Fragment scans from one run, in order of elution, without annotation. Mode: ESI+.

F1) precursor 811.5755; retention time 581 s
679.4645 44
563.3786 38
540.3559 38
511.3377 40
505.3397 41
482.3181 42
467.3121 46
453.2957 43
438.2871 44
233.1792 47
175.1379 73
157.1283 41
117.0967 100
99.0875 46

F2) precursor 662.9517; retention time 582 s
662.9483 100
621.4178 12
525.3501 11
519.3373 9
496.3313 18
489.3254 9
467.3160 14
438.2884 19
409.2697 12
233.1816 14
175.1377 11
157.1286 10
117.0976 22
87.0516 10

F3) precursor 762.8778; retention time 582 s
737.5018 68
679.4592 75
621.4185 77
563.3796 72
525.3536 66
505.3368 79
496.3330 72
467.3111 100
447.2946 78
438.2908 83
409.2701 78
389.2555 54
175.1386 79
117.0974 90

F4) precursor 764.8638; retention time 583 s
764.8647 100
737.5045 16
679.4603 15
563.3787 15
554.3741 16
525.3533 19
505.3375 15
496.3311 21
467.3123 24
447.2952 16
438.2909 20
409.2706 21
389.2555 15
117.0980 17

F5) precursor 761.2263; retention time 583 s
737.5024 90
679.4606 73
621.4218 64
563.3777 63
554.3746 71
525.3534 81
496.3313 82
467.3125 100
447.2963 85
438.2939 98
409.2712 65
380.2516 63
175.1384 71
117.0974 87

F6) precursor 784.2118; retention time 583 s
784.2104 100
764.5263 18
737.5049 15
621.4188 15
554.3748 16
525.3537 17
496.3327 27
467.3137 26
447.2951 21
438.2937 23
409.2708 21
389.2524 15
117.0973 25
87.0510 26

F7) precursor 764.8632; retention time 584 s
764.8643 100
737.5039 18
679.4613 13
525.3524 15
505.3375 14
496.3347 23
467.3113 27
447.2960 16
438.2918 21
409.2697 19
389.2536 13
380.2488 14
175.1385 12
117.0972 16

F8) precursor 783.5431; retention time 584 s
783.5415 100
737.5050 16
679.4608 15
525.3523 20
505.3362 15
496.3340 22
467.3134 24
447.2957 15
438.2930 23
409.2704 15
389.2540 16
175.1380 16
117.0978 20
87.0507 20

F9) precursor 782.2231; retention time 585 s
779.5385 73
779.2047 99
778.8692 62
737.5042 45
621.4208 42
525.3507 57
496.3320 45
467.3117 49
447.2950 52
438.2905 57
389.2543 43
175.1395 71
117.0980 77
87.0513 100

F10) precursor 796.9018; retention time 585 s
781.5292 43
679.4615 43
576.3903 41
563.3817 47
547.3665 52
496.8344 42
460.3040 46
447.2949 44
409.2692 43
175.1391 78
157.1276 53
117.0972 100
115.0830 44
99.0877 41

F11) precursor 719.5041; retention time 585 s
719.4946 100
699.4762 10
679.4575 10
606.3983 10
525.3541 17
505.3360 11
447.2988 10
438.2916 10
233.1789 17
175.1387 21
157.1272 21
117.0970 16
115.0825 15
99.0873 13

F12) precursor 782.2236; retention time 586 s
779.5409 62
779.2035 85
778.8699 82
737.5041 61
621.4214 58
563.3782 59
505.3380 59
496.3311 61
467.3125 72
447.2950 61
409.2715 57
175.1380 64
117.0976 98
87.0518 100

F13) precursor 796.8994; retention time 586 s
781.5266 50
547.3660 50
491.3219 51
489.3259 66
467.3108 70
460.3029 50
438.2907 58
433.2819 63
431.2839 55
233.1801 60
175.1390 100
157.1279 66
117.0974 98
115.0829 53

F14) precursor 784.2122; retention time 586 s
784.2113 100
764.5309 16
737.5026 15
621.4200 16
554.3776 17
525.3550 19
496.3314 23
467.3123 27
447.2948 19
438.2906 26
409.2700 18
175.1393 18
117.0978 23
87.0512 23

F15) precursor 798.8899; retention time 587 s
798.8869 100
795.5456 12
547.3636 13
518.3464 13
496.3333 16
489.3227 11
467.3127 16
460.3050 14
431.2827 14
233.1809 11
186.1283 11
175.1377 17
117.0971 20
99.0876 12

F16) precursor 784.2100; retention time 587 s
784.2093 100
737.5027 17
679.4596 16
621.4175 15
554.3727 16
525.3552 21
505.3370 20
496.3325 23
467.3113 25
447.2945 16
438.2914 26
409.2701 23
117.0975 23
87.0513 28

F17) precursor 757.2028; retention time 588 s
737.4986 64
679.4619 88
621.4186 59
563.3754 75
505.3358 70
496.3316 63
467.3100 59
447.2943 68
438.2900 83
389.2543 61
233.1809 69
175.1379 99
117.0965 100
99.0874 61

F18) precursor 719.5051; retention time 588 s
719.4953 100
699.7337 19
699.4762 22
554.3778 14
489.3268 13
438.2935 11
409.2646 12
233.1752 13
175.1383 25
157.1297 13
133.0907 14
117.0973 30
115.0805 25
99.0872 16

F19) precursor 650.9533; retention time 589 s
647.4368 73
583.3883 59
555.3622 85
554.3685 100
496.8380 98
496.3341 79
468.3019 54
467.8138 56
439.2774 52
438.2931 56
409.7718 68
391.2355 52
175.1374 70
117.0962 72

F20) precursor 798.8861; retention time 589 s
798.8851 100
795.5415 10
525.3537 11
518.3451 11
496.3319 14
489.3234 12
467.3133 10
460.3020 10
447.2939 11
431.2783 11
409.2691 12
402.2624 11
175.1376 11
117.0974 19

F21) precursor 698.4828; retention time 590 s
696.4567 63
696.2177 68
695.9658 50
695.4743 47
621.4199 33
591.8980 33
489.3251 35
233.1795 35
215.1494 41
175.1388 48
157.1283 92
117.0972 100
115.0813 37
99.0875 67

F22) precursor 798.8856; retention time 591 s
798.8862 100
795.5430 14
781.5273 11
576.3840 11
547.3653 13
518.3469 13
496.3336 10
489.3239 15
467.3099 14
460.3029 10
438.2907 15
433.2808 10
431.2832 11
117.0980 15

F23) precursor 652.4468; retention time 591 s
652.4439 100
555.3715 9
526.3484 17
525.3492 17
496.3370 14
468.2984 14
447.2920 9
439.2839 9
438.2873 11
409.2670 13
371.2429 9
233.1797 11
175.1376 10
117.0980 15

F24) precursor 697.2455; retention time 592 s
695.7205 36
695.4751 40
554.3734 37
526.3434 36
519.3367 42
467.3145 37
424.2818 47
409.2713 38
175.1382 100
157.1272 57
133.0919 44
117.0982 98
115.0810 40
87.0512 54

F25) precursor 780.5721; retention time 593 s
737.5038 73
621.4195 60
563.3821 58
554.3736 59
525.3543 67
505.3363 58
496.3336 95
467.3116 87
447.2953 65
438.2897 100
409.2709 76
380.2497 56
175.1387 74
117.0974 86

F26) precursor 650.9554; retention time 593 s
647.4279 88
621.4200 63
563.3815 65
555.3653 63
554.3759 98
525.3545 93
496.3308 94
467.3090 100
460.3064 70
438.2954 63
409.2732 69
389.2546 63
380.2499 93
117.0965 96

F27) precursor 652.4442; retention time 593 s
652.4448 100
584.8879 15
554.3820 14
525.3565 18
496.3302 17
467.8154 11
467.3102 22
460.3034 12
438.2915 12
410.2585 15
409.2660 12
380.2508 12
117.0982 21
115.0817 11

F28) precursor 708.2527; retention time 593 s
705.4789 84
704.9741 100
704.4694 29
613.4114 26
525.3535 27
496.3352 28
447.2925 32
410.2628 27
409.2678 34
175.1380 62
157.1260 25
117.0973 59
115.0824 31
99.0872 38

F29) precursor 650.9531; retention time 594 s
612.4167 48
583.3951 53
563.3805 61
554.3804 54
525.8541 57
525.3493 61
496.3329 61
467.3130 53
447.2901 70
438.2896 73
409.2730 60
389.2512 55
175.1398 50
117.0983 100

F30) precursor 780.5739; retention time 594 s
737.5053 68
679.4608 72
621.4198 58
525.3532 69
496.3311 86
467.3130 100
447.2947 72
438.2907 83
409.2692 85
389.2523 56
380.2502 56
186.1289 53
175.1383 73
117.0975 86

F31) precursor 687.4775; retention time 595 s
685.7131 34
685.4638 55
685.2144 100
684.9607 51
684.7194 27
684.4617 20
525.3565 25
467.3118 28
447.2960 22
389.2548 20
380.2512 21
233.1763 20
175.1382 33
117.0974 33

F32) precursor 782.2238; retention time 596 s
737.5008 73
679.4611 66
621.4173 66
563.3770 64
525.3552 86
505.3364 76
496.3345 81
467.3121 100
447.2947 69
438.2909 100
409.2708 79
186.1297 58
175.1388 75
117.0974 90

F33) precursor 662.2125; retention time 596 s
621.4197 57
577.3823 50
525.8619 60
525.3524 68
496.3332 63
467.3073 77
447.2975 53
438.2894 62
409.2649 67
389.2510 63
380.2492 65
233.1785 48
175.1378 65
117.0977 100

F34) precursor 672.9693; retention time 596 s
669.9394 100
669.4323 97
653.4058 32
612.9184 33
554.3728 34
467.8098 34
467.3130 50
454.2894 52
438.7936 32
409.2667 51
389.2527 36
175.1393 60
117.0982 32
115.0812 34

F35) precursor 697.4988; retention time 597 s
695.4554 40
621.4097 39
562.3687 47
554.3806 53
525.3515 62
504.3315 43
496.3377 55
447.2892 39
438.2907 38
409.2705 55
175.1394 81
157.1288 39
117.0972 100
87.0518 66

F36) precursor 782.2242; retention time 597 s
737.5014 79
679.4615 76
621.4164 66
563.3784 63
554.3759 67
525.3530 84
505.3347 67
496.3317 96
467.3123 89
447.2968 93
438.2905 82
409.2692 73
175.1382 84
117.0971 100

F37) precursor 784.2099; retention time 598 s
784.2110 100
737.5023 15
679.4615 15
554.3732 16
525.3530 18
496.8352 14
496.3325 21
467.8127 14
467.3110 22
447.2948 15
438.2903 22
409.2706 22
389.2538 14
117.0974 15

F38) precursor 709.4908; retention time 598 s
583.3969 37
563.3748 46
525.8513 30
525.3513 40
467.3064 30
447.2920 45
438.2903 36
409.2674 34
380.2461 30
233.1803 45
175.1394 69
157.1263 45
117.0974 100
99.0869 44

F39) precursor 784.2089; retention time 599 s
784.2117 100
737.5028 14
679.4603 13
525.3538 19
505.3362 14
496.8352 14
496.3328 22
467.3115 25
447.2945 17
438.2906 20
409.2709 21
380.2501 13
175.1384 16
117.0971 14

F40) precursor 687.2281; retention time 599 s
685.7177 52
685.4631 74
685.2083 68
684.9585 100
505.3391 30
496.3331 33
467.3104 34
447.2913 33
438.2814 27
186.1288 36
175.1374 41
133.0926 37
117.0961 74
89.0689 31

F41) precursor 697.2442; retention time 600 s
695.4777 57
621.4183 54
563.3614 47
554.3718 57
496.3322 50
467.3085 53
438.2863 59
417.2675 57
409.2715 56
233.1778 59
175.1377 69
117.0971 100
115.0822 49
99.0869 54

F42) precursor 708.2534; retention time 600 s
705.4651 65
688.9634 57
688.7142 63
584.3855 52
554.8769 50
554.3786 78
496.3313 54
467.3157 59
438.2892 55
409.2665 70
389.2556 57
186.1277 70
175.1387 95
117.0970 100

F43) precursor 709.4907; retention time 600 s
679.4586 37
621.4158 44
584.3868 39
554.3737 57
525.3467 35
496.3351 36
467.3152 53
447.2944 41
439.2812 45
438.2918 47
233.1796 46
175.1375 47
157.1281 57
117.0974 100

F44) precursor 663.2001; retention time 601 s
663.1993 100
635.4171 9
583.3964 10
554.3727 11
519.3319 12
496.8333 10
467.3073 15
447.2949 11
438.2907 12
409.7759 11
380.2464 10
175.1374 10
117.0978 16
87.0516 11

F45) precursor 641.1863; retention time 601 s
641.1854 100
583.4067 6
563.3755 7
533.3509 7
525.3526 7
496.3318 9
475.3113 7
447.2931 7
446.2885 8
438.2873 9
417.2701 11
351.2317 6
233.1798 13
117.0981 6

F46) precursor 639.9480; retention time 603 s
637.6856 47
637.4408 62
637.1797 61
636.9344 100
525.3455 81
505.3392 53
496.3312 50
467.3128 46
453.3038 36
417.2637 46
409.2699 72
233.1817 37
117.0976 40
87.0509 55

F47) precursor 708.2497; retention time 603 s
704.9740 67
688.9697 62
688.7090 83
679.4589 91
583.3921 61
554.3742 91
525.3569 65
505.3387 77
467.3133 69
447.2938 62
438.2880 73
409.2680 65
175.1402 99
117.0983 100

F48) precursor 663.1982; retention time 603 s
663.2001 100
577.3812 10
525.3550 12
519.3341 10
496.3332 20
490.3145 11
467.3098 12
460.3043 10
409.2694 12
389.2569 10
380.2532 12
175.1386 11
157.1271 10
117.0985 22

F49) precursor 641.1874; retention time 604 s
641.1890 100
639.4444 6
639.1071 6
621.4186 7
554.8690 7
554.3724 6
547.3580 6
525.8514 8
525.3496 6
496.3283 8
475.3112 9
447.2941 9
409.2740 7
117.0977 10

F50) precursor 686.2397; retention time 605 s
569.3914 53
554.3725 46
533.3502 43
511.3372 46
504.3261 44
497.3264 50
496.3299 47
475.3027 47
438.2908 68
424.2725 46
233.1806 57
186.1286 45
175.1405 72
117.0977 100

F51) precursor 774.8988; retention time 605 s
737.5052 39
679.4667 46
621.4214 41
563.3789 38
505.3379 44
467.3170 44
447.2970 64
438.2908 47
409.2695 46
389.2566 39
233.1787 48
175.1381 89
157.1291 42
117.0971 100

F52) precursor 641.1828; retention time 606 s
641.1849 100
637.4147 7
554.3802 9
525.3532 8
496.8365 8
496.3362 9
467.8148 7
467.3123 10
438.2924 8
417.2677 7
409.2660 9
380.2458 9
175.1379 18
117.0974 11

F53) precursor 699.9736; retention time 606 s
699.9734 100
698.4550 34
592.3845 12
525.3545 19
505.3311 11
496.3324 17
467.3158 15
447.2938 10
409.2708 17
389.2500 12
175.1397 21
157.1286 14
117.0978 13
99.0882 11

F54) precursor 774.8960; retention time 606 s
737.5029 54
679.4591 53
621.4186 46
563.3795 52
496.3327 52
447.2972 45
438.2903 51
389.2527 49
233.1787 49
175.1380 100
157.1275 58
117.0974 97
115.0813 43
99.0873 44

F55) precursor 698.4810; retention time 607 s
696.4713 37
679.4583 46
563.3654 36
554.3777 39
467.3116 53
447.2892 37
438.2914 36
409.2717 56
175.1375 53
157.1271 43
117.0972 100
115.0815 40
99.0872 63
87.0515 50

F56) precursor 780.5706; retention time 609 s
737.5031 61
679.4611 57
621.4186 56
563.3781 51
554.3737 55
525.3528 76
505.3360 59
496.3329 86
467.3121 100
447.2957 59
438.2903 90
409.2690 66
175.1383 55
117.0976 73

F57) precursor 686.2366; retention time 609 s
679.4589 52
627.4206 52
583.3911 46
570.3741 56
554.3768 67
525.8527 55
447.2936 48
438.2891 64
431.2798 62
409.2683 56
371.2439 47
175.1381 85
117.0975 100
99.0870 90

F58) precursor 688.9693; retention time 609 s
688.9669 100
687.4630 9
525.3502 12
512.3250 11
496.3312 10
482.3165 10
467.3108 12
447.2939 11
446.2899 9
438.2974 12
409.2743 11
389.2540 11
175.1379 16
117.0978 16

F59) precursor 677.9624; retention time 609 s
677.9609 100
675.9500 13
675.4530 20
674.7094 12
674.4589 15
584.3877 10
525.3560 12
505.3451 10
496.3281 11
467.3075 10
186.1296 10
175.1379 15
157.1299 12
117.0977 18

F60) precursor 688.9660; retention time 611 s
688.9691 100
679.4590 8
554.3750 8
540.3633 7
467.3101 12
447.2936 8
438.7920 10
438.2908 11
409.2684 15
186.1291 8
175.1383 9
157.1277 10
117.0982 13
115.0832 7

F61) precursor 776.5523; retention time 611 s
737.5029 55
679.4609 72
621.4174 75
563.3757 71
505.3364 83
496.3324 74
467.3120 83
447.2963 89
438.2937 70
389.2537 75
233.1792 62
175.1382 97
117.0973 100
108.0929 55

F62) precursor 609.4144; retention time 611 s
609.4141 100
496.3354 3
487.3324 3
447.2913 3
389.2545 5
362.8319 6
233.1801 6
186.1299 4
117.0965 5
87.0504 4
81.0398 4

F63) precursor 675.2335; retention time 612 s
673.7153 92
673.4568 100
673.1287 57
672.7928 45
612.4170 44
583.3985 50
554.3737 53
496.3311 52
467.3126 70
438.2929 83
409.2708 75
175.1375 64
117.0970 76
99.0880 52

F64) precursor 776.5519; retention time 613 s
737.5016 59
679.4610 51
621.4206 54
563.3793 54
505.3379 61
496.3332 52
467.3121 59
447.2936 61
438.2914 55
409.2702 47
389.2549 48
233.1798 49
175.1379 72
117.0975 100

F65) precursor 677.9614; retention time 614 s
677.9620 100
675.9519 10
675.4523 12
612.4219 10
583.3943 9
563.3828 9
554.3732 10
525.3566 10
496.3278 12
460.3016 9
438.2973 10
409.2700 12
175.1371 13
117.0974 16

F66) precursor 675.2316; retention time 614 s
673.7120 100
673.4639 68
672.7899 94
554.3671 62
525.3513 63
504.3217 60
496.3315 67
489.3252 64
467.3089 73
438.2874 65
402.2616 62
175.1395 67
117.0965 90
87.0511 54

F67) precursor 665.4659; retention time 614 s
663.9604 12
663.7034 37
663.4500 94
663.2025 87
662.9518 100
662.7037 66
662.4566 38
496.3335 11
438.2933 11
409.2708 13
226.9545 14
175.1373 10
117.0986 13
87.0521 12

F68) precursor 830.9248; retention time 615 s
783.5396 46
598.4030 43
525.3522 46
482.8191 42
482.3152 66
453.2941 54
438.2965 49
409.2677 42
233.1819 54
186.1304 54
175.1388 90
157.1273 50
117.0978 100
99.0873 48

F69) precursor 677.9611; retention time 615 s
677.9620 100
675.4478 14
674.4488 11
554.3714 14
525.8542 13
525.3475 11
496.3361 12
468.3009 10
467.3159 10
438.2926 18
409.2697 13
380.2491 16
175.1384 12
117.0986 13

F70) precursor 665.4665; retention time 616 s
663.7003 38
663.4525 63
663.2003 82
662.9525 100
662.7039 66
662.4576 55
652.2012 12
563.3771 11
525.3580 11
438.2921 12
431.2887 10
409.2761 14
380.2482 14
117.0989 15

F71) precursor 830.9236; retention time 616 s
795.5433 65
651.4267 42
569.3813 45
540.3615 44
511.3373 42
505.3397 51
496.3337 48
447.2927 40
233.1801 55
186.1290 48
175.1363 100
157.1277 60
117.0973 76
115.0818 45

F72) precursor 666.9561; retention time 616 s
666.9543 100
663.9512 14
663.7053 18
663.4520 38
663.1951 15
526.3445 9
511.8409 8
497.3212 8
453.2950 10
438.2921 12
226.9570 15
175.1374 9
117.0986 12
99.0869 9

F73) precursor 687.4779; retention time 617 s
679.4575 49
583.3911 52
525.8560 48
496.3334 51
467.8104 55
467.3095 94
447.2932 53
438.2905 77
233.1772 68
175.1404 69
117.0976 100
115.0817 63
99.0873 64
87.0508 48

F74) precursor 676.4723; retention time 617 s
674.2134 72
673.9570 80
673.7050 100
673.4620 74
583.3947 58
554.8722 55
525.3561 57
496.3341 65
467.3109 87
446.2861 54
438.2916 83
409.2681 57
175.1383 80
117.0966 90

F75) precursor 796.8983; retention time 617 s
679.4598 65
621.4169 55
563.3782 50
525.3522 58
505.3354 57
496.3336 66
489.3250 46
467.3125 61
447.2939 54
438.2882 47
233.1795 51
186.1293 47
175.1382 84
117.0975 100

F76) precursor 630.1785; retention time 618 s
630.1821 100
628.4213 17
628.0699 6
627.4218 8
554.3750 6
540.3550 7
467.3119 8
438.2890 7
424.2802 7
366.2342 6
175.1404 12
158.9695 6
117.0980 13
115.0816 7

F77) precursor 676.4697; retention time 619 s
674.4604 46
674.2117 44
673.9617 46
673.4638 64
554.3759 36
548.3578 40
525.3582 39
505.3350 41
496.3322 65
467.3117 47
447.2914 44
438.2879 63
175.1381 46
117.0975 100

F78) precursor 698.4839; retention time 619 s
679.4590 80
677.9614 60
621.4152 52
563.3704 53
554.3756 73
525.8535 51
525.3539 71
505.3358 82
496.3333 73
467.3162 72
438.2928 68
380.2520 52
175.1382 99
117.0979 100

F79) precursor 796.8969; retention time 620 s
737.5030 57
679.4641 60
563.3775 67
554.3772 48
525.3536 60
505.3326 51
496.3333 55
467.3116 58
438.2916 62
409.2700 49
175.1386 86
157.1280 56
117.0978 100
99.0869 50

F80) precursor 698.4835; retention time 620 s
679.4589 52
677.9617 46
621.4128 62
563.3719 52
554.3764 83
525.3577 52
505.3328 55
496.3332 64
447.2936 70
438.2933 75
389.2542 46
226.9578 56
175.1379 54
117.0967 100

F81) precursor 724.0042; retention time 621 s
722.4974 27
722.2401 24
722.1589 28
721.9916 68
721.7405 77
721.4855 100
721.2396 54
720.9860 35
710.4817 23
554.3709 22
467.3111 26
175.1395 53
117.0984 43
115.0823 25

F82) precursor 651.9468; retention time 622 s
651.9449 100
648.4315 10
628.7676 11
612.4100 11
583.3961 14
554.3698 13
525.3523 16
496.3331 15
467.3135 13
439.2939 11
438.2899 21
409.2720 11
389.2518 10
380.2495 17

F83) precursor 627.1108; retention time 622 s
612.4180 43
525.3508 38
511.3299 39
505.3489 38
482.3173 43
467.3052 41
438.2886 63
389.2581 50
233.1770 36
226.9547 100
216.9285 37
175.1372 44
158.9703 64
117.0993 82

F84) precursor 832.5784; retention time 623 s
832.5762 100
783.8734 10
783.5429 9
679.4608 8
540.3611 7
511.3366 8
496.3293 9
482.3141 10
453.2934 8
438.2913 8
409.2680 7
186.1295 7
175.1383 10
117.0972 10

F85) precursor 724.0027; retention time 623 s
722.4924 41
721.9929 73
721.7380 78
721.4884 100
721.2422 49
721.0029 28
554.3718 28
496.3356 29
233.1805 30
175.1383 47
157.1280 30
117.0974 60
99.0871 30
87.0510 33

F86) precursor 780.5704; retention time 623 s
737.5013 69
679.4625 56
621.4197 57
563.3781 56
554.3736 60
525.3538 78
505.3370 57
496.3323 94
467.3111 100
447.2952 70
438.2901 88
409.2697 87
389.2532 65
117.0970 71

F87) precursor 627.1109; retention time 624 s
563.3828 45
525.3535 66
496.3332 53
467.3155 46
447.3007 53
438.2906 68
389.2538 46
331.2126 45
226.9554 56
216.9270 82
186.1272 45
175.1395 68
158.9708 79
117.0976 100

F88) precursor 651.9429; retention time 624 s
651.9453 100
621.4172 16
583.8914 14
583.3943 13
563.3768 15
554.3716 24
525.8592 13
525.3541 16
496.3322 20
467.3075 15
438.2887 19
409.2670 17
380.2489 13
117.0977 23

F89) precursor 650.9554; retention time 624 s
648.4416 100
647.4326 89
612.4186 69
583.3939 79
525.3558 62
505.3396 63
496.8322 54
496.3320 71
467.3118 55
447.2955 57
438.2908 68
389.2547 61
371.2463 60
117.0976 63

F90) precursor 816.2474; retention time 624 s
814.5373 82
781.5277 57
737.5009 69
518.3480 52
496.3365 65
489.3244 64
460.3049 61
438.2903 77
409.2715 79
389.2563 61
233.1805 54
175.1386 58
157.1284 66
117.0974 100

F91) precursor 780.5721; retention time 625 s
737.5009 62
679.4604 55
563.3767 52
554.3740 63
525.3530 72
505.3365 55
496.3311 86
467.3109 100
447.2937 72
438.2901 87
409.2691 72
389.2542 52
175.1380 52
117.0975 65

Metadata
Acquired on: impact
Study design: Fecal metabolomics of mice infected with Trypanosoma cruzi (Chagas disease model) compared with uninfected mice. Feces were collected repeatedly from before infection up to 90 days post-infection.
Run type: pooled QC
Method: LC-MS C18 positive ESI, maXis Impact
